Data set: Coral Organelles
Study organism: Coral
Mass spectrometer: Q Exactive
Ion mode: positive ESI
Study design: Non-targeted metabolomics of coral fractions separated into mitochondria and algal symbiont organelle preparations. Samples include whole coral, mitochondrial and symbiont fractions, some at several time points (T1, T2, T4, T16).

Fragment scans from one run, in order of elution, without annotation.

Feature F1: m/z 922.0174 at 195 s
m/z	220.159	302.142	351.219	359.111	377.926	453.225	603.009	624.708	709.331	725.002	739.006	758.478	789.991	922.019
I	34	40	44	31	35	39	63	31	39	32	34	32	41	999

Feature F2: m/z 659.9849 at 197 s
m/z	128.076	144.088	180.097	245.104	339.726	351.227	387.125	504.867	602.018	622.041	651.039	657.276	657.368	658.375
I	50	52	54	48	59	51	45	60	121	73	46	47	999	288

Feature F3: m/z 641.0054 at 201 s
m/z	125.998	156.104	235.169	259.001	518.008	519.989	529.170	538.011	582.021	601.947	602.022	603.021	622.040	640.996
I	81	132	66	73	87	96	75	71	79	66	999	191	75	152

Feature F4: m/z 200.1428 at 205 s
m/z	119.075	124.993	140.967	157.086	158.049	161.028	170.098	171.104	172.109	174.968	175.058	183.096	196.999	200.140
I	92	73	74	83	79	52	470	469	51	60	136	55	64	999

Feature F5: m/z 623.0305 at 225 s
m/z	289.944	331.954	351.959	393.971	413.977	415.972	455.987	457.984	475.994	477.990	540.006	541.008	558.016	623.032
I	85	113	106	261	150	143	226	55	249	407	999	112	383	943

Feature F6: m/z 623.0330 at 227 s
m/z	289.942	331.951	351.958	393.969	413.976	415.970	455.986	457.980	475.992	477.988	540.003	541.006	558.016	623.029
I	65	134	96	223	144	165	212	72	244	411	993	125	319	999

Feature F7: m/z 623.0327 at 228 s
m/z	289.943	331.953	351.959	393.970	413.977	415.971	455.986	457.983	475.993	477.989	540.006	541.010	558.016	623.032
I	81	129	80	244	144	149	203	64	224	386	999	104	341	992

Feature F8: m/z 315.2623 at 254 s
m/z	137.130	155.143	212.199	213.204
I	26	134	999	188

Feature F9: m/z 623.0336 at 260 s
m/z	289.943	331.951	351.957	393.970	413.976	415.972	455.986	457.983	475.994	477.989	540.006	541.007	558.017	623.031
I	81	125	89	234	172	135	211	67	244	426	999	115	356	877

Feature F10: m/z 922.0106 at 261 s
m/z	110.071	169.099	202.135	207.103	250.919	307.191	612.943	764.422	789.993	884.052	894.598	905.063	918.358	922.011
I	51	58	45	45	50	49	41	41	62	43	44	55	43	999

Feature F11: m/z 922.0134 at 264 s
m/z	138.089	233.148	294.112	303.156	437.987	504.777	567.837	635.310	725.457	805.478	869.464	908.524	919.035	922.009
I	53	30	28	30	28	35	44	35	28	30	28	28	31	999

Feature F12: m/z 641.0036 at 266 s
m/z	212.195	215.136	217.084	239.157	311.086	335.212	432.927	451.307	517.986	602.023	603.032	604.034	622.022	638.773
I	71	57	64	64	60	57	66	60	64	999	106	67	84	61

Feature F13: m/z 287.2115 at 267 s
m/z	141.084	161.135	175.012	201.115	203.053	203.143	204.141	219.173	220.179	220.916
I	22	31	52	25	23	233	25	999	185	22

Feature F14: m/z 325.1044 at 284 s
m/z	109.105	249.098	255.097	270.100	280.085	281.095	282.098	296.108	297.124	298.120	299.101	307.100	308.104	325.108
I	47	42	109	41	83	97	44	110	265	81	54	143	90	999

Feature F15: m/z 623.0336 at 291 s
m/z	289.942	331.954	351.961	393.971	413.978	415.973	455.987	457.984	475.994	477.989	540.006	541.010	558.017	623.033
I	60	125	91	243	157	154	196	75	230	389	999	119	308	807

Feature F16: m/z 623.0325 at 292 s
m/z	289.943	331.952	351.960	393.970	413.974	415.970	455.987	457.982	475.993	477.987	540.005	541.007	558.017	623.030
I	74	135	85	265	166	173	206	80	246	410	999	125	320	948

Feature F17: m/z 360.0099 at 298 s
m/z	135.077	169.117	171.091	183.150	194.135	205.091	206.983	243.023	256.263	257.261	275.119	280.036	344.321	345.182
I	61	56	80	59	58	60	60	61	999	58	61	69	75	56

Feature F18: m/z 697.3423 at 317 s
m/z	177.946	190.949	195.957	213.966	229.919	231.983	341.104	341.132	342.141	359.138	377.146	535.286	536.299	697.347
I	56	76	88	219	52	99	69	201	88	188	59	242	65	999

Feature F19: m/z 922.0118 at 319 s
m/z	190.954	195.958	213.968	288.921	305.105	311.125	323.117	341.128	342.130	359.137	364.144	509.311	789.991	922.007
I	72	25	74	29	22	33	21	139	60	103	22	34	32	999

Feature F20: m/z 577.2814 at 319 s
m/z	121.022	123.084	125.098	128.068	142.938	144.934	151.109	173.122	189.109	251.109	283.156	311.123	312.120	313.124
I	29	30	40	37	458	40	28	28	42	27	27	999	117	56

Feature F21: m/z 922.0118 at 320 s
m/z	190.953	213.969	288.928	311.123	323.118	341.130	342.128	343.144	359.139	439.100	509.316	677.966	789.999	922.010
I	105	33	13	28	42	202	34	15	63	15	28	14	16	999

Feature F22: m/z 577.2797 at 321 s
m/z	105.033	142.936	142.974	144.923	169.025	250.187	261.112	311.124	312.129	313.094	313.122	352.152	415.167	550.109
I	40	285	29	30	35	35	30	999	105	36	54	41	30	34

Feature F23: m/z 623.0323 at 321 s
m/z	289.942	331.951	351.958	393.968	413.974	415.970	455.985	457.982	475.992	477.987	540.004	541.006	558.014	623.029
I	68	111	84	222	150	147	194	60	230	392	999	123	346	972

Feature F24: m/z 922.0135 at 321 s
m/z	190.953	208.964	213.971	311.122	323.114	341.128	342.128	359.139	361.137	382.158	509.312	510.319	789.983	922.010
I	135	23	40	38	36	202	23	55	18	19	19	22	30	999

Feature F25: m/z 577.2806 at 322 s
m/z	104.104	109.100	120.958	142.936	149.058	156.091	184.074	202.977	311.125	312.127	313.122	329.140	371.195	546.312
I	41	25	27	298	27	28	23	24	999	142	78	56	30	41

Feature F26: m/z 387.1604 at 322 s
m/z	136.921	154.930	172.943	190.952	192.944	208.961	261.168	272.835	305.113	323.111	326.870	341.129	342.132	359.138
I	203	170	269	999	36	202	56	36	52	35	43	265	55	74

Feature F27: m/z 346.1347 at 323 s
m/z	107.088	118.068	136.916	154.930	172.933	190.951	192.951	192.967	208.963	243.168	246.899	261.163	264.168	341.128
I	54	112	78	252	81	999	55	74	166	56	56	85	93	59

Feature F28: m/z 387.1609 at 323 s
m/z	136.923	154.932	172.943	190.955	208.964	228.902	243.165	261.174	264.920	323.120	341.130	342.136	343.119	359.133
I	224	112	225	999	219	41	64	131	66	78	335	67	42	123

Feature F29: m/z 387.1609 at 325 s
m/z	136.919	138.924	154.932	172.942	190.908	190.953	208.966	213.964	261.173	305.100	323.105	341.125	359.132	377.134
I	215	55	297	271	49	999	210	84	125	74	70	299	112	50

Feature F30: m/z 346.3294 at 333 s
m/z	102.093	111.115	133.062	145.099	172.940	190.954	199.066	215.177	261.175	284.295	285.292	328.319	329.323	346.330
I	71	73	58	53	56	78	50	104	53	776	142	107	73	999

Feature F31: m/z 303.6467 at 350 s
m/z	95.084	104.108	105.112	149.015	184.074	190.960	192.956	210.979	216.979	228.976	240.099	244.024	254.285	301.187
I	159	267	132	330	999	131	180	168	324	227	205	163	181	143

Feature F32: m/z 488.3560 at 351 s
m/z	97.103	104.109	105.111	132.100	133.104	134.105	184.074	231.054	250.102	252.139	383.102	419.185	435.168	488.356
I	33	999	56	231	71	32	38	34	32	41	57	34	33	636

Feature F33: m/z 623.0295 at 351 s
m/z	289.941	331.951	351.958	393.969	413.974	415.970	455.984	457.983	475.991	477.986	540.004	541.007	558.014	623.028
I	75	120	97	268	156	171	212	75	253	394	999	142	351	914

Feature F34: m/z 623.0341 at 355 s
m/z	289.945	331.955	351.962	393.971	413.978	415.976	455.990	457.986	475.997	477.992	540.010	541.013	558.022	623.037
I	71	107	69	233	156	119	194	56	269	410	999	115	347	920

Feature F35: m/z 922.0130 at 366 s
m/z	108.076	125.100	181.097	275.125	287.109	300.085	337.130	339.153	359.125	627.269	773.383	790.014	830.968	922.015
I	48	47	47	51	43	56	40	40	43	43	40	55	41	999

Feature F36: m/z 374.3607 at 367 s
m/z	102.090	121.100	136.920	142.980	146.117	154.932	190.953	228.980	269.298	312.326	313.330	351.965	356.352	374.362
I	108	46	59	31	59	63	254	33	39	999	138	46	84	764

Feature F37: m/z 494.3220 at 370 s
m/z	97.102	109.072	109.102	113.098	120.046	150.134	184.070	209.143	265.252	322.304	338.103	339.288	340.293	341.294
I	71	53	90	61	38	63	49	40	63	153	37	999	205	45

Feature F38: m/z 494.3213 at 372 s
m/z	104.108	105.112	121.098	132.102	133.105	155.068	184.073	339.280	340.289	401.167	419.178	490.376	491.378	492.376
I	605	242	62	296	125	63	87	198	116	182	59	75	999	374

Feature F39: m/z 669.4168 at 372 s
m/z	105.033	184.072	239.093	321.248	359.150	371.151	485.287	493.162	515.253	533.264	548.334	622.021	623.024	669.424
I	56	59	64	61	59	71	55	58	122	67	58	331	94	999

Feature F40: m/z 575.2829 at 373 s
m/z	104.105	124.999	142.939	184.072	185.076	243.101	313.200	455.324	456.333	472.364	473.357	495.339	573.373	575.282
I	53	18	42	465	39	19	31	72	21	45	22	59	26	999

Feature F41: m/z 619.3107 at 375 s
m/z	289.942	331.950	351.957	393.971	413.977	415.972	455.986	457.982	475.993	477.989	540.006	541.012	558.015	619.311
I	98	122	84	198	136	177	206	77	257	492	999	72	362	760

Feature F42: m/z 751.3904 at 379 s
m/z	104.107	111.007	173.133	181.124	184.074	219.139	294.877	311.116	366.044	431.764	622.021	651.476	713.111	751.392
I	50	42	64	42	56	41	47	41	43	42	57	42	42	999

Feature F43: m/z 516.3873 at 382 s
m/z	95.084	104.107	105.112	132.106	163.081	167.067	252.141	287.192	301.142	331.124	351.001	473.261	513.268	516.387
I	57	859	89	196	41	51	79	41	40	43	40	49	41	999

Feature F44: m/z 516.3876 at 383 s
m/z	104.108	105.113	132.100	149.085	151.150	172.950	179.979	185.039	227.065	286.201	361.005	402.030	514.477	516.390
I	999	164	149	120	149	157	144	144	149	136	142	131	127	859

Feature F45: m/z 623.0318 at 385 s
m/z	289.943	331.952	351.960	393.971	413.977	415.971	455.986	457.983	475.994	477.989	540.007	541.008	558.018	623.032
I	66	97	90	190	128	146	182	61	214	408	915	128	308	999

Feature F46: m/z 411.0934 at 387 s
m/z	99.045	109.100	163.147	169.057	203.061	212.993	223.054	225.063	226.049	227.045	252.986	283.043	299.095	411.096
I	73	60	60	92	69	65	86	92	96	82	60	148	61	999

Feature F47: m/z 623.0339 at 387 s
m/z	289.945	331.953	351.960	393.970	413.974	415.971	455.986	457.982	475.994	477.988	540.005	541.008	558.016	623.031
I	83	124	92	232	119	135	188	58	203	448	999	130	350	907

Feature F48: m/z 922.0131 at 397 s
m/z	141.099	259.209	320.157	323.190	425.212	449.364	611.298	633.136	731.232	788.015	789.993	867.479	922.019
I	51	46	51	46	51	43	45	42	47	46	81	43	999

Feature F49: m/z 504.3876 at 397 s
m/z	95.079	97.104	104.105	123.003	143.082	160.091	224.153	293.133	313.072	313.273	314.269	341.271	504.390
I	27	57	45	30	42	32	29	33	31	110	42	39	999

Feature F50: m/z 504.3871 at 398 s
m/z	109.099	125.131	140.066	141.073	175.111	215.083	238.990	307.082	313.274	314.289	341.176	341.270	359.240	504.386
I	49	69	41	48	42	46	69	49	152	54	44	73	48	999

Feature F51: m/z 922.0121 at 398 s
m/z	225.095	269.072	298.207	399.214	399.254	400.242	487.152	488.168	492.233	539.076	567.289	581.172	790.000	922.009
I	43	43	40	47	105	43	50	41	49	42	45	41	46	999

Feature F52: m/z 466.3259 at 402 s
m/z	97.101	98.989	142.029	155.011	161.135	186.987	294.311	295.318	296.319	312.291	312.323	313.328	392.286	463.307
I	57	69	48	225	35	45	999	261	48	52	294	114	37	90

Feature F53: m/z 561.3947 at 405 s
m/z	95.065	104.107	149.130	177.051	195.005	201.021	206.046	208.063	213.165	253.144	289.022	333.140	407.360	561.397
I	45	86	50	43	77	41	53	51	42	50	62	64	43	999

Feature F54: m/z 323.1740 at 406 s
m/z	133.100	170.106	221.084	224.072	239.078	240.101	247.089	265.097	266.101	280.119	281.124	282.132	297.104	323.175
I	41	43	38	79	76	45	64	999	225	484	226	93	42	64

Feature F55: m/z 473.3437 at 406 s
m/z	104.109	135.043	142.939	145.097	151.075	203.126	275.193	285.065	315.161	367.258	391.367	457.315	471.236	473.343
I	34	29	130	30	25	28	27	28	32	24	29	26	161	999

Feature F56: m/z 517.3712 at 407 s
m/z	104.108	132.100	133.104	252.140	517.368
I	999	264	34	38	81

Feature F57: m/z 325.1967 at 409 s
m/z	184.212	186.224	187.222	204.141	207.105	266.108	269.131	284.302	287.963	291.271	323.132	325.195
I	84	714	77	75	97	79	182	82	110	76	72	999

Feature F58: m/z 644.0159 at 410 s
m/z	104.108	105.109	132.101	135.078	137.056	149.088	161.099	165.087	185.096	207.141	251.161	355.242	475.129	642.433
I	784	85	111	75	72	114	85	103	62	66	60	69	63	999

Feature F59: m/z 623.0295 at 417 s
m/z	289.941	331.949	351.958	393.968	413.973	415.972	455.986	457.984	475.991	477.987	540.003	541.008	558.014	623.029
I	87	119	99	236	127	131	214	96	272	416	999	131	331	853

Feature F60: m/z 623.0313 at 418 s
m/z	289.944	331.954	351.961	393.969	413.975	415.974	455.987	457.986	475.994	477.991	540.007	541.004	558.020	623.032
I	103	135	119	220	133	182	258	78	235	422	999	124	354	985

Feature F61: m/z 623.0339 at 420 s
m/z	289.941	331.954	333.950	351.959	393.972	413.978	415.972	455.986	475.992	477.987	540.006	541.012	558.016	623.028
I	87	121	70	98	242	168	164	283	240	356	999	157	357	802

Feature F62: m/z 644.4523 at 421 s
m/z	104.108	105.111	132.101	133.104	178.103	234.130	341.166	341.185	644.450
I	873	52	246	34	131	22	26	32	999

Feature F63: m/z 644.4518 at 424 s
m/z	104.108	109.102	120.093	121.103	132.098	178.096	178.115	191.027	195.002	199.137	206.013	252.147	321.153	644.461
I	688	89	71	80	322	96	75	69	74	77	75	126	75	999

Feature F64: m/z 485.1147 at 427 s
m/z	107.075	168.058	205.007	223.061	225.040	225.060	227.038	228.033	299.056	300.062	301.042	303.057	322.729	485.111
I	41	33	33	47	60	73	192	53	52	42	77	43	32	999

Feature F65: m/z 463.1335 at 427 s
m/z	167.056	207.031	223.065	224.064	225.043	226.044	227.040	267.001	281.051	283.031	285.011	299.061	300.063	301.060
I	48	89	406	82	999	181	102	46	145	96	146	990	236	124

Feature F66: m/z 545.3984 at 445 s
m/z	104.111	107.042	132.103	165.051	184.980	193.107	226.871	232.111	262.125	359.076	465.254	487.364	543.403	545.394
I	307	61	90	70	53	72	65	79	68	57	54	70	53	999

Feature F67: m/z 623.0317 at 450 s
m/z	289.943	331.955	351.963	393.973	413.981	415.975	455.992	457.988	475.997	477.990	540.008	541.013	558.019	623.034
I	75	144	99	270	160	189	221	66	217	405	999	133	313	978

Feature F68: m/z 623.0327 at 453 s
m/z	287.949	331.953	351.961	353.951	393.971	413.976	415.971	455.987	475.994	477.990	540.007	541.012	558.019	623.034
I	64	125	108	55	238	190	158	178	214	407	999	123	354	854

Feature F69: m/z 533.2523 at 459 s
m/z	471.193	471.252	473.229	476.217	476.255	486.195	500.220	501.213	505.256	515.242	516.247	517.246	518.225	533.252
I	37	37	40	44	36	49	110	42	98	999	372	72	75	693

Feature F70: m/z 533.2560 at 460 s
m/z	471.262	476.248	486.198	487.244	488.242	500.217	501.224	505.258	506.253	515.242	516.242	517.243	518.221	533.254
I	34	35	54	58	37	128	95	91	33	999	312	63	42	588

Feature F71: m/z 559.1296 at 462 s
m/z	223.062	224.067	225.046	226.042	227.037	286.005	287.006	299.065	301.057	301.206	302.042	357.068	358.065	559.130
I	83	29	96	63	74	26	59	91	92	40	25	87	36	999

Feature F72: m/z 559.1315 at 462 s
m/z	223.061	225.041	226.043	227.038	285.015	287.005	288.007	299.056	300.056	301.060	305.023	355.073	357.065	559.127
I	82	108	66	78	44	46	26	55	81	80	26	35	94	999

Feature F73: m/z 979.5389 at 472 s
m/z	331.227	332.227	359.256	405.134	543.291	677.315	678.318	679.329	705.345	706.344	707.334	817.494	818.497	979.540
I	7	13	10	16	8	113	54	7	75	30	8	24	13	999

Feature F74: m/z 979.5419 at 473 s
m/z	331.224	332.229	347.092	359.260	360.262	405.135	515.258	677.312	678.316	705.347	706.350	817.498	818.489	979.543
I	15	10	8	12	10	21	7	117	38	77	27	18	10	999

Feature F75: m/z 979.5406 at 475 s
m/z	331.228	332.230	347.093	359.261	405.131	406.141	515.261	677.317	678.316	679.317	705.346	706.347	817.482	979.539
I	25	15	14	11	42	12	16	149	71	13	125	52	24	999

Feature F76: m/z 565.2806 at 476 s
m/z	178.042	275.949	310.306	477.231	477.271	503.257	504.253	515.235	533.250	537.296	538.293	547.256	563.253	565.284
I	52	57	115	53	88	88	71	101	129	62	54	121	51	999

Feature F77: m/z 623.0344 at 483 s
m/z	289.944	331.951	351.958	393.968	413.975	415.970	455.984	457.984	475.993	477.988	540.004	541.008	558.016	623.031
I	94	120	103	205	135	152	171	78	210	317	999	128	285	841

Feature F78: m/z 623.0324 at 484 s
m/z	289.945	331.956	351.962	393.974	413.980	415.976	455.993	457.988	475.996	477.993	540.010	541.012	558.022	623.036
I	79	105	91	240	164	124	206	67	244	353	999	136	297	932

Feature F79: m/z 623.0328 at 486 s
m/z	290.927	291.938	331.953	351.962	393.970	413.979	415.973	455.987	475.995	477.989	540.007	541.012	558.018	623.033
I	65	67	103	88	238	140	140	190	276	417	999	137	337	908

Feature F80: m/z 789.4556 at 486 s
m/z	104.109	107.087	132.105	141.089	184.074	185.074	243.082	244.090	401.073	405.915	515.260	516.271	517.257	789.457
I	46	37	42	49	999	67	80	40	37	46	255	92	44	330

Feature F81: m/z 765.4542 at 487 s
m/z	135.119	163.150	184.027	184.072	185.039	185.074	273.172	491.258	492.257	493.274	515.202	515.254	516.256	765.455
I	54	36	40	370	119	54	41	351	106	43	36	344	118	999

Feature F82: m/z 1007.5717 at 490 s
m/z	119.089	333.237	347.093	359.246	360.263	679.328	705.280	705.345	706.351	707.358	731.355	732.368	845.504	1007.572
I	19	22	27	39	43	32	49	171	73	21	38	24	32	999

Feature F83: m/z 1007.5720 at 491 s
m/z	176.148	184.077	317.202	362.986	387.278	543.272	679.334	680.293	705.323	731.367	733.361	835.565	844.134	1007.575
I	33	33	34	44	42	34	51	42	52	179	39	36	40	999

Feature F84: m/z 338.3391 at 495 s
m/z	256.263	257.267
I	999	160

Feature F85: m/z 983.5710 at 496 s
m/z	201.077	215.181	312.179	336.265	347.093	360.252	679.320	681.346	682.347	683.362	705.356	706.344	981.564	983.567
I	31	29	29	39	27	34	27	182	62	47	36	58	78	999

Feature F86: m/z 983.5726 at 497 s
m/z	143.084	260.163	335.263	681.332	681.367	682.336	705.324	705.370	821.486	979.539	980.525	981.481	981.571	983.572
I	67	77	108	208	145	84	84	72	69	85	78	93	91	999

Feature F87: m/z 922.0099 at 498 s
m/z	123.118	235.097	271.196	284.812	327.131	393.012	439.139	464.724	661.571	677.952	692.434	775.489	781.567	922.011
I	64	63	64	101	60	62	62	59	54	106	68	53	63	999

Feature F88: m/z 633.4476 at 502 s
m/z	105.069	119.084	131.085	133.101	145.101	159.118	161.133	173.133	201.164	215.178	267.208	331.227	359.258	633.456
I	576	671	559	773	692	696	733	800	760	553	656	763	542	999

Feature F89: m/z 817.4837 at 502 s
m/z	95.088	119.086	185.043	201.165	203.053	243.082	359.255	515.259	516.263	517.264	543.291	544.295	545.293	817.483
I	7	7	8	7	7	30	12	260	83	10	214	52	12	999

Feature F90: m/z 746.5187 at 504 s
m/z	189.014	301.146	318.197	318.238	409.336	413.265	494.302	495.283	566.414	566.457	584.461	585.459	743.466	746.509
I	13	36	18	55	13	256	23	17	17	14	45	13	18	999

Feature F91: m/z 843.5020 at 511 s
m/z	107.085	147.117	159.120	161.135	184.074	185.043	243.088	385.270	515.262	516.269	569.306	570.313	571.320	843.513
I	20	17	21	23	42	18	32	56	459	126	258	52	22	999
